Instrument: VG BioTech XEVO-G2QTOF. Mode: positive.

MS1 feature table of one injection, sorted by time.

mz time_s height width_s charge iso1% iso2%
147.929 209 1.2e2 8 - - -
128.951 209 3.0e2 7 - - -
149.095 209 2.9e2 5 - - -
387.203 209 2.7e2 4 - - -
199.985 209 2.3e2 2 - - -
611.163 209 2.2e2 5 - - -
147.117 209 1.4e2 4 - - -
163.112 209 2.8e2 2 - - -
215.078 209 1.8e2 4 - - -
89.505 209 1.3e2 5 - - -
225.149 210 3.2e2 5 - - -
595.169 210 2.8e2 5 1 37 -
161.132 210 1.4e2 4 - - -
378.074 210 1.3e2 4 - - -
438.032 210 1.7e2 3 - - -
230.058 210 1.3e2 4 - - -
709.199 211 1.3e2 6 - - -
542.666 211 2.0e2 3 - - -
141.958 211 1.8e2 10 - - -
469.146 211 1.1e2 2 - - -
361.094 212 1.4e2 2 - - -
127.076 212 1.2e2 8 - - -
195.994 212 1.0e2 4 - - -
572.183 213 1.5e2 5 - - -
167.105 213 1.3e2 12 - - -
182.983 214 1.9e2 2 - - -
112.017 214 1.5e2 4 - - -
197.115 214 1.6e2 2 - - -
353.094 214 1.3e2 3 - - -
563.693 215 2.2e2 5 - - -
571.690 215 1.7e2 2 - - -
337.092 215 3.6e2 3 - - -
169.976 215 2.9e2 13 - - -
148.062 215 2.2e2 3 - - -
563.196 215 1.9e2 3 - - -
330.131 215 1.8e2 4 - - -
353.089 215 1.2e2 5 - - -
128.951 215 2.7e2 5 - - -
345.131 215 2.6e2 5 - - -
182.987 215 2.3e2 7 - - -
432.145 215 2.0e2 4 - - -
375.046 215 1.2e2 2 - - -
375.141 215 1.1e2 2 - - -
485.111 216 1.9e2 4 - - -
199.987 216 1.7e2 4 - - -
102.034 216 1.2e2 8 - - -
571.201 216 1.2e2 4 - - -
186.955 218 3.1e2 4 - - -
345.137 218 1.3e2 4 - - -
535.183 218 2.1e2 3 - - -
494.592 218 1.1e2 1 - - -
495.584 219 1.7e2 2 - - -
852.286 219 1.4e2 3 - - -
935.276 219 1.7e2 2 - - -
477.608 219 1.4e2 2 - - -
141.092 219 1.1e2 2 - - -
120.053 219 1.0e2 2 - - -
493.585 219 3.5e2 3 - - -
112.018 219 1.6e2 4 - - -
233.088 219 1.4e2 1 - - -
182.980 219 1.1e2 2 - - -
443.290 220 1.8e2 3 - - -
485.598 220 1.8e2 6 - - -
197.118 220 1.1e2 4 - - -
494.586 220 2.3e2 4 - - -
666.229 220 1.1e2 5 - - -
355.097 220 1.7e2 4 - - -
571.175 220 1.4e2 3 - - -
636.245 220 1.1e2 2 - - -
163.042 221 2.9e2 3 - - -
154.992 221 1.5e2 7 - - -
444.106 221 1.0e2 2 - - -
465.107 221 2.7e2 3 - - -
444.095 221 1.2e2 6 - - -
128.104 222 1.8e2 3 - - -
494.089 222 1.1e2 3 - - -
534.677 222 2.9e2 5 - - -
128.108 222 1.2e2 3 - - -
169.974 223 2.2e2 7 - - -
506.114 223 1.4e2 7 - - -
534.606 223 1.3e2 3 - - -
816.256 223 1.2e2 7 - - -
518.625 224 2.3e2 2 2 52 -
149.931 224 1.2e2 11 - - -
519.136 224 1.0e2 4 - - -
611.167 224 3.4e2 5 1 33 -
527.616 224 2.5e2 5 - - -
515.105 224 1.3e2 4 - - -
920.226 224 1.3e2 4 - - -
526.619 225 3.0e2 5 - - -
571.185 225 1.1e2 5 - - -
563.184 226 2.0e2 16 2 63 -
147.932 226 1.3e2 4 - - -
449.105 227 1.6e2 2 - - -
141.091 227 1.6e2 6 - - -
147.928 227 1.2e2 8 - - -
295.098 227 2.6e2 6 - - -
171.990 228 1.6e2 5 - - -
413.221 228 1.4e2 2 - - -
347.111 228 2.8e2 2 - - -
355.101 228 1.4e2 4 - - -
251.142 228 1.2e2 6 - - -
160.096 229 1.1e2 3 - - -
154.989 229 1.8e2 2 - - -
197.117 229 1.4e2 2 - - -
934.211 229 1.2e2 3 - - -
111.017 229 2.5e2 7 - - -
918.265 230 2.5e2 2 - - -
183.137 230 1.1e2 3 - - -
158.001 230 1.5e2 7 - - -
645.188 231 2.8e2 4 - - -
446.180 231 2.8e2 3 - - -
183.101 231 1.6e2 2 - - -
651.214 231 3.0e2 1 - - -
169.980 231 2.9e2 7 - - -
918.244 231 2.7e2 2 - - -
933.228 231 2.0e2 2 - - -
369.123 231 1.8e2 3 - - -
190.957 231 1.8e2 1 - - -
110.018 231 3.5e2 3 - - -
225.151 231 3.4e2 2 - - -
503.184 231 1.7e2 7 - - -
153.127 232 1.7e2 7 - - -
167.101 232 1.1e2 3 - - -
127.076 232 1.1e2 5 - - -
129.092 232 1.0e2 3 - - -
609.163 232 1.0e2 3 - - -
934.264 232 1.6e2 2 - - -
503.194 232 3.4e2 3 - - -
171.989 232 2.3e2 2 - - -
182.984 232 1.8e2 2 - - -
147.035 232 1.7e2 1 - - -
918.283 232 1.4e2 2 - - -
355.113 232 1.4e2 2 - - -
482.263 232 1.7e2 2 - - -
607.160 232 1.4e2 2 - - -
135.117 233 1.6e2 7 - - -
343.081 233 1.2e2 3 - - -
171.998 233 1.2e2 4 - - -
141.960 233 1.6e2 4 - - -
142.084 233 1.1e2 4 - - -
186.957 234 2.5e2 3 - - -
460.184 234 1.4e2 3 - - -
207.142 234 1.1e2 5 - - -
200.127 234 1.2e2 4 - - -
494.149 234 1.1e2 4 - - -
535.147 236 3.0e2 3 - - -
628.170 236 1.8e2 4 - - -
202.950 236 1.2e2 4 - - -
325.058 236 1.0e2 4 - - -
514.147 236 2.8e2 5 - - -
190.957 236 1.1e2 5 - - -
449.102 236 1.9e2 4 - - -
112.016 237 2.5e2 3 - - -
107.068 237 1.6e2 2 - - -
342.213 238 2.0e2 2 - - -
370.233 238 1.9e2 2 - - -
130.969 238 2.6e2 3 - - -
89.507 238 2.5e2 2 - - -
183.101 238 1.8e2 3 - - -
364.144 238 1.2e2 3 - - -
102.034 238 1.2e2 6 - - -
303.065 238 1.1e2 2 - - -
141.090 238 1.4e2 3 - - -
224.162 238 1.2e2 2 - - -
330.139 239 1.3e2 1 - - -
974.264 239 1.2e2 3 - - -
113.965 239 1.2e2 2 - - -
534.672 239 1.0e2 1 - - -
158.003 239 1.9e2 2 - - -
169.976 239 1.7e2 2 - - -
449.112 239 1.4e2 2 - - -
186.957 239 2.8e2 4 - - -
252.086 239 1.8e2 3 - - -
177.061 239 1.3e2 3 - - -
316.060 239 1.1e2 2 - - -
314.136 240 3.0e2 1 - - -
130.963 240 2.7e2 2 - - -
837.313 240 1.8e2 1 - - -
506.205 240 1.5e2 1 - - -
916.247 240 1.4e2 2 - - -
330.131 240 1.8e2 2 - - -
506.212 240 1.7e2 3 - - -
209.153 240 1.3e2 1 - - -
219.107 241 2.3e2 2 - - -
355.097 241 2.0e2 3 - - -
141.956 241 1.4e2 3 - - -
169.972 241 1.3e2 2 - - -
355.108 241 2.3e2 3 - - -
343.085 241 1.2e2 2 - - -
89.506 241 1.1e2 3 - - -
734.523 242 3.0e2 3 - - -
917.137 242 3.5e2 2 2 112 -
917.401 242 3.2e2 1 - - -
135.117 242 1.6e2 2 - - -
154.989 242 1.5e2 2 - - -
611.603 242 2.0e2 2 - - -
128.951 243 2.7e2 7 - - -
611.767 243 2.5e2 2 - - -
734.353 243 1.3e2 1 - - -
